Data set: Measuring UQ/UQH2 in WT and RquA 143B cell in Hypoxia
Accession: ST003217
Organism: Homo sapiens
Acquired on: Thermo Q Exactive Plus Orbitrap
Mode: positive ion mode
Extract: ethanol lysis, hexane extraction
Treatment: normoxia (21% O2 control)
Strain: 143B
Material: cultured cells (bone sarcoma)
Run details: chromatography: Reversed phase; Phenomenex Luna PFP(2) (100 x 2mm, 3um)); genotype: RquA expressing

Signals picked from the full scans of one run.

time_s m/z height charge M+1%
545 813.522 4.5e4 - -
545 896.895 3.6e4 - -
545 643.663 3.1e4 - -
545 842.653 3.0e4 1 61
546 618.622 3.1e4 - -
548 826.559 4.2e4 - -
549 842.652 3.5e4 - -
549 774.876 3.8e4 - -
551 628.633 1.1e5 - -
551 824.645 4.0e4 - -
551 842.674 3.5e4 - -
551 842.653 3.7e4 1 55
551 870.874 3.1e4 - -
551 869.823 3.1e4 - -
552 638.630 4.1e4 - -
552 628.630 1.3e5 1 48
554 767.563 3.2e4 - -
555 776.660 4.0e4 - -
558 776.636 3.7e4 - -
558 628.624 9.2e4 - -
558 842.652 3.6e4 - -
558 895.710 3.5e4 - -
558 896.893 3.2e4 - -
559 776.660 4.3e4 - -
560 896.882 3.3e4 - -
561 980.278 9.0e4 - -
562 982.276 8.0e4 - -
562 842.677 3.3e4 - -
562 981.278 8.8e4 - -
563 767.559 3.5e4 - -
563 896.888 3.1e4 - -
563 983.277 5.1e4 - -
563 895.721 3.9e4 1 54
563 870.876 3.1e4 - -
565 749.644 6.1e4 - -
567 629.639 5.1e4 - -
567 896.880 3.0e4 - -
567 813.497 4.1e4 - -
569 749.622 5.5e4 - -
569 749.646 6.3e4 - -
